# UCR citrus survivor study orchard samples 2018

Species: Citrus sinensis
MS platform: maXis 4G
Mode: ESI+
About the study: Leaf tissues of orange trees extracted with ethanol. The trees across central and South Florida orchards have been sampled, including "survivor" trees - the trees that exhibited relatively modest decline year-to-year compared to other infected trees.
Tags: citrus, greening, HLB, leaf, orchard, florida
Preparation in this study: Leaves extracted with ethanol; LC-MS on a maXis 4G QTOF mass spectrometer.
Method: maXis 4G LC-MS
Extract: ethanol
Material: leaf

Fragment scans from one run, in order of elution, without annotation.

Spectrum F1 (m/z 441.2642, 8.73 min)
strong (>30%): 441.266 313.274 183.042
medium (5-30%): 155.010 314.279 98.984 273.077 201.053 421.273 137.057 127.014 439.246
weak (<5%): 184.049 274.081 337.198 95.085 138.059 123.045

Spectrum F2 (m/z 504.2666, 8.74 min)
strong (>30%): 504.262 365.156 367.183 349.164 487.291 281.082 455.219 335.264 259.098 488.300 331.157
medium (5-30%): 455.729 321.051 170.996 501.363 215.028 368.187 255.093

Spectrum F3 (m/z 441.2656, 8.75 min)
strong (>30%): 441.266 313.274 183.042
medium (5-30%): 273.076 155.010 337.207 314.280 421.277 137.058 201.051 319.194 98.983 127.014
weak (<5%): 439.251 393.238 123.041 239.237 184.048

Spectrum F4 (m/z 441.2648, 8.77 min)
strong (>30%): 441.264 183.042 313.274
medium (5-30%): 273.081 337.208 98.985 421.273 201.054 155.010 314.280 127.014
weak (<5%): 182.056 95.087 319.194 439.236 315.274 422.272 272.064

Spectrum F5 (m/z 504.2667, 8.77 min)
strong (>30%): 504.267 455.229 365.156 455.731 367.184 487.299 259.098 456.231
medium (5-30%): 287.120 316.114 269.098 285.101 448.220 255.091 85.027 251.067 199.062 145.049

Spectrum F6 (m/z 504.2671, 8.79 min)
strong (>30%): 504.264 455.232 455.732
medium (5-30%): 316.119 269.107 463.230 365.659 365.151 259.097 456.242 325.125 251.095 487.309 335.260 375.160 273.097 309.107 448.230

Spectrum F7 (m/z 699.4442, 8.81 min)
strong (>30%): 697.428 699.444
medium (5-30%): 696.419 347.178 331.186 389.233 333.198 695.407 573.491 403.207
weak (<5%): 575.506 348.192 390.232 601.373 135.118

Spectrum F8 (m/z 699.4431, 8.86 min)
strong (>30%): 699.443 697.430
medium (5-30%): 333.203 696.421 389.230 575.507
weak (<5%): 573.486 695.408 601.365 574.489 390.235 334.210

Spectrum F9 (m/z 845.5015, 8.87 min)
strong (>30%): 845.502
medium (5-30%): 567.272 843.487
weak (<5%): 519.295 607.261 349.200 503.251 313.268 841.455 568.283 121.102 841.502 842.480 335.250 307.124 536.289 455.232 750.320

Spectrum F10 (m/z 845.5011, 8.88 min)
strong (>30%): 845.502
medium (5-30%): 567.275 519.292 843.480 349.195 842.532
weak (<5%): 842.469 267.158 841.477 591.325 455.230 615.498 521.291 178.121 439.204 314.277 335.263 290.861

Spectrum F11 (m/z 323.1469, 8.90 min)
strong (>30%): 323.147
medium (5-30%): 123.083 241.055 233.046 239.065 240.088 169.094 99.027 151.108 186.034 321.148 299.063 217.048 83.084 111.114 213.056 227.068 149.131

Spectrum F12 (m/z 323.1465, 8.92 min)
strong (>30%): 323.147
medium (5-30%): 239.069 281.073 211.080 243.063 259.095 282.089
weak (<5%): 290.081 297.106 80.057 159.117 299.068 169.103 213.059 307.235 317.099 175.034 237.090

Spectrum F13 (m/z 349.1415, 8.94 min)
strong (>30%): 349.143
medium (5-30%): 306.169 187.149 220.088 347.164 245.079 307.177 313.214 230.087 278.010 91.052 335.310 163.112 257.082 81.069 277.218 111.080 243.136

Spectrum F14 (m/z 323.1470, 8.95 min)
strong (>30%): 323.148
medium (5-30%): 241.055 321.212 213.053 281.070 109.101 217.051 271.099 185.056 251.125 239.042 159.083 304.093 165.067 183.078
weak (<5%): 163.054 243.194 215.040

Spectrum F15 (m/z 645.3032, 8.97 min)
strong (>30%): 645.301
medium (5-30%): 625.450 643.452 642.438 624.430 291.199 292.207 95.087 107.088 97.063 122.104 333.254 173.130 109.102 335.260 121.102 230.151 135.114

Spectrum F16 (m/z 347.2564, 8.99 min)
strong (>30%): 347.256
medium (5-30%): 325.194
weak (<5%): 233.190 246.090 262.894 112.978 230.062 244.185 189.015 167.038 200.043 211.106 261.183 298.117 342.030 219.061 275.082 314.221

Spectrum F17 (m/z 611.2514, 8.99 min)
strong (>30%): 611.251 608.261 548.232 569.242
medium (5-30%): 609.266 570.251 434.212 409.205 519.220 607.265 494.235 183.114 480.220 419.233 422.202 442.258 95.072 391.185

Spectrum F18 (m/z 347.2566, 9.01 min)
strong (>30%): 347.259
medium (5-30%): 81.033 209.082 245.083 221.033 111.117 163.145 344.244 197.048 95.084 143.064 157.019 176.073 320.186 172.107 247.128 331.286 227.159

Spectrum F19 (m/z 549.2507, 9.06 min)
strong (>30%): 549.253
medium (5-30%): 521.253 405.207 522.256 493.258 420.235 433.200 421.239
weak (<5%): 419.187 419.220 434.200 461.193 390.176 422.246 531.233 447.213 448.223 503.240

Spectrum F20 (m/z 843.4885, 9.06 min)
strong (>30%): 843.485
medium (5-30%): 519.294 347.185 841.505 520.290
weak (<5%): 349.202 327.163 535.236 135.080 223.092 643.383 145.100 454.112 615.502 313.271 467.387 841.383 235.110

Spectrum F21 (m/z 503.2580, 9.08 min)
strong (>30%): 503.257
medium (5-30%): 347.156 259.096 365.165 501.344 296.091 277.209 500.263 422.233 335.255 364.155 283.082 501.268 139.005 330.150 317.181 193.059 364.121

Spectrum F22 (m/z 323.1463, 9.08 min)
strong (>30%): 323.146
medium (5-30%): 281.080 241.051 239.077 133.099 203.035 321.149 111.121 311.107 321.058 87.043 183.066 285.122 143.089 299.693 300.093 82.073 159.041

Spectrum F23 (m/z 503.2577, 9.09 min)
strong (>30%): 503.256 364.143 277.215
medium (5-30%): 364.662 91.039 259.096 347.155 243.098 153.019 262.082 81.071 329.141 465.067 251.072 351.078 365.168 465.334 245.072

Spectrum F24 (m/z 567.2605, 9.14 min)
strong (>30%): 567.262
medium (5-30%): 450.235 523.294 444.740 243.218 420.754 311.300 419.219 475.333 498.339 309.214 422.210 294.106 376.945 303.007 144.045 187.012 365.156

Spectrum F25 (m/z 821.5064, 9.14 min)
strong (>30%): 335.259 545.384 313.278 289.179 659.442 125.096 475.357 239.246 337.270 660.458 804.502 291.190 576.504 569.289 641.438 642.439 173.132 373.185

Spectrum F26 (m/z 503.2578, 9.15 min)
strong (>30%): 503.262 365.166 347.152
medium (5-30%): 364.140 501.357 285.117 199.062 97.027 278.087 277.096 317.174 161.098 259.094 335.256 456.273 213.058 260.077 501.314

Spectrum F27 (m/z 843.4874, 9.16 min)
strong (>30%): 843.493
medium (5-30%): 519.291 347.181 841.525 565.289 567.267 519.414 275.203 503.259 697.411 163.069 347.263 565.254 171.106 747.445 841.463
weak (<5%): 616.494 520.290

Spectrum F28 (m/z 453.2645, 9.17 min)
strong (>30%): 453.269
medium (5-30%): 285.082 123.040 327.289 450.742 450.231 451.235 136.050 281.108 415.239 263.102 322.114 179.149 229.085 241.124 209.081 164.082
weak (<5%): 257.229

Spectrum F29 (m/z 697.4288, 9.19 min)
strong (>30%): 697.429
medium (5-30%): 389.232 387.216 573.488 331.193
weak (<5%): 519.405 281.177 333.199 695.420 575.498 313.273 332.194 585.337 334.208 599.349 615.350 574.500 295.190

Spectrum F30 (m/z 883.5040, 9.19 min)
strong (>30%): 883.502
medium (5-30%): 627.262 659.358
weak (<5%): 465.206 628.262 347.096 721.441 497.305 621.260 384.721 880.986 722.474 329.181 366.111 559.397 405.129 331.216 643.274

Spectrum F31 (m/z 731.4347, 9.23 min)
strong (>30%): 731.434
medium (5-30%): 453.210 519.293
weak (<5%): 729.473 727.477 520.311 728.479 450.241 269.104 335.258 454.212 121.099 159.080 403.189 119.080 179.145 318.186 492.266

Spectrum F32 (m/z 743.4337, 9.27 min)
strong (>30%): 743.434
medium (5-30%): 465.208 519.292
weak (<5%): 740.426 740.932 520.295 466.212 741.431 581.378 335.261 281.176 247.135 521.299 281.109 443.224

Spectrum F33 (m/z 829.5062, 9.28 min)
strong (>30%): 829.506
medium (5-30%): 827.492 519.293 333.204 551.280
weak (<5%): 520.299 334.203 331.186 549.270 276.208 827.407 759.428 337.268 521.305 743.443 825.468 315.103 479.306

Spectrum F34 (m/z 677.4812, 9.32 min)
strong (>30%): 677.480
weak (<5%): 333.206 389.230 571.366 513.370 360.247 380.210 639.418 133.100 585.376 674.372 97.099 373.231 317.211 123.119 185.103 213.161 227.127

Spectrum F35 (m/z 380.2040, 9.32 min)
strong (>30%): 380.201 299.113 281.106 313.145
medium (5-30%): 263.093 317.180 300.122 335.189 282.107 281.176 119.085 264.097 149.018 323.147 181.057 93.068 119.021 199.064

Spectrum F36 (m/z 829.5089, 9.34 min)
strong (>30%): 829.509
medium (5-30%): 551.280 827.500 519.296
weak (<5%): 333.206 552.286 826.473 825.481 121.100 334.217 520.298 166.084 821.845 116.071 349.174 157.085 159.067 825.541

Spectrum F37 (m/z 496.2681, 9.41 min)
strong (>30%): 487.263 487.765
medium (5-30%): 265.082 335.189 488.262 317.175 333.175 158.995 480.400 251.071 277.222 97.029 348.156 479.406 283.174 348.658 493.339 197.113

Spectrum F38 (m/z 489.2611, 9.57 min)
strong (>30%): 489.259
medium (5-30%): 259.098 337.145
weak (<5%): 265.080 415.321 109.102 185.017 229.085 487.261 487.331 133.098 397.306 201.127 219.077 228.065 259.207 327.230 175.147

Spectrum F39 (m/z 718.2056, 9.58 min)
strong (>30%): 718.204 644.167 645.181
medium (5-30%): 674.162 470.108 483.126 485.134 672.174 689.152 589.525 148.997 514.143 560.149 646.151 471.118 472.125 558.149 515.120

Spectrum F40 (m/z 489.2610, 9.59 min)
strong (>30%): 489.261
medium (5-30%): 367.183 265.088 365.152 337.149
weak (<5%): 185.022 229.089 259.097 487.245 349.166 487.266 109.103 397.305 195.079 456.278 209.075 93.067 364.159

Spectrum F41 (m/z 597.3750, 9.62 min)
strong (>30%): 597.381
medium (5-30%): 317.209 247.128 410.184 373.229 423.258 465.341 173.063 79.055 354.162 439.298 123.043 229.142 478.112 121.103 465.737 595.213 531.355

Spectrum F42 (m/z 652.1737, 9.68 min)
strong (>30%): 652.176 423.232 593.163 594.149 185.131 119.085 649.385 537.164 149.131 573.238 574.145 650.327
medium (5-30%): 592.156 241.165 121.101 633.426 637.434 339.291

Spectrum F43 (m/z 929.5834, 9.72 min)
strong (>30%): 507.405 313.274 508.409
medium (5-30%): 651.453 413.213 173.043 269.177 509.412 669.456 587.461 339.179 414.221 749.518 95.085 275.199 239.241 149.130
weak (<5%): 123.116

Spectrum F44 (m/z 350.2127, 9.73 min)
strong (>30%): 350.215
medium (5-30%): 93.071 126.050 317.181 91.055 239.120 216.993 109.101 209.084 119.017 155.035 323.027 151.859 247.050 244.105 282.149 160.036 175.024

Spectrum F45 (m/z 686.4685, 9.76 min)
strong (>30%): 683.443 686.469 684.444
medium (5-30%): 682.439 335.223 391.246 389.233 333.202 317.210 373.233 529.393 331.187 673.438 332.191 557.384 374.240
weak (<5%): 351.259 121.102

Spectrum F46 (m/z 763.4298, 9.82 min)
strong (>30%): 519.404 313.274 281.176 207.137 520.413
medium (5-30%): 282.180 314.278 537.412 539.297 105.072 208.141 117.067 761.477 107.084 121.104 93.069 643.451 524.328

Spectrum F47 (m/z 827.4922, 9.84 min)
strong (>30%): 827.492
medium (5-30%): 519.293 549.274 520.291
weak (<5%): 551.279 825.473 823.516 275.205 135.119 273.185 824.519 313.267 730.436 665.439 291.107 243.087 331.186 729.420

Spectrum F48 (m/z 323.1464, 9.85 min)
strong (>30%): 323.146
medium (5-30%): 281.078 241.048 190.942 185.059 271.096 211.075 172.121 201.054 258.153 221.115 235.115 177.091 154.968 153.053
weak (<5%): 249.100 145.061 171.078

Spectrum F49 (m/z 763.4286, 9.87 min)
strong (>30%): 519.412 281.171
medium (5-30%): 207.137 313.275 520.409 739.264 107.087 105.071 609.273 347.229 538.423 537.109 349.251 608.267 128.068 82.039 761.461 581.425

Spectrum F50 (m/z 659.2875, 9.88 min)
strong (>30%): 659.286
medium (5-30%): 583.279
weak (<5%): 311.150 657.315 175.045 331.218 365.239 295.195 567.155 338.126 349.197 277.110 303.238 144.097 196.109 221.109 153.127 209.081

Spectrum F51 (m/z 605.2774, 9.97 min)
strong (>30%): 605.278
medium (5-30%): 533.256 487.247 534.261 474.240 532.241
weak (<5%): 531.242 459.253 473.232 444.232 488.253 459.224 460.224 445.207 472.229 515.242 475.243 535.258

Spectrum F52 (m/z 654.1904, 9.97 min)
strong (>30%): 594.169 494.154 596.168 595.172 654.195
medium (5-30%): 496.153 506.116 495.156 597.169 492.100 522.138 521.135 493.107 507.118 494.104 508.116 495.109 537.174

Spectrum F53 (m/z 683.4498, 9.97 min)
strong (>30%): 683.450 681.433
medium (5-30%): 680.423 317.210 335.221 679.423 681.364
weak (<5%): 391.245 315.194 523.394 371.227

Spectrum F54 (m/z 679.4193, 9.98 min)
strong (>30%): 679.417 676.172 600.155
medium (5-30%): 677.180 315.192 371.219 602.161 601.153 387.214 646.158 644.130 331.188 389.233 645.158 373.236 676.463
weak (<5%): 317.203 316.208

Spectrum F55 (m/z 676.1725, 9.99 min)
strong (>30%): 676.172 600.156 601.163
medium (5-30%): 602.160 644.142 646.134 371.221 417.278 595.170 367.230 603.146 645.160 601.095 494.169 109.106 181.084 646.189 331.179

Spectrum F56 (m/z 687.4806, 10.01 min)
strong (>30%): 687.481 684.452
medium (5-30%): 685.455 335.217 391.249 683.456 317.211 666.183 336.223 333.204
weak (<5%): 520.130 592.152 313.272 593.155 563.523 668.192 476.111 211.136

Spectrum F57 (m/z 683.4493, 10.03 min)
strong (>30%): 683.451 681.433
medium (5-30%): 680.422 592.156 666.186 317.207 594.144 668.188 679.416 667.212 333.210 681.370 492.108 547.136 520.141 593.151 389.229
weak (<5%): 373.229

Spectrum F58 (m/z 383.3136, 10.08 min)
strong (>30%): 383.315 381.297 313.141
medium (5-30%): 257.079 314.145 381.194 271.097 350.289 136.935 169.068 349.148 123.045
weak (<5%): 81.072 343.206 229.082 185.127 244.097 371.106

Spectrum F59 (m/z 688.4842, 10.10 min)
strong (>30%): 688.485 685.464 335.217
medium (5-30%): 391.244 686.473 351.217 684.454 561.229 375.246 336.214 685.345 392.246
weak (<5%): 373.228 572.356 305.132 408.252 562.221 407.244

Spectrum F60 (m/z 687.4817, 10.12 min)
strong (>30%): 687.482 684.453 685.463
medium (5-30%): 335.222 351.217 685.325 561.230 683.442 331.188 407.242 349.199 123.045 391.242
weak (<5%): 135.118 336.220 440.146 539.232 330.222
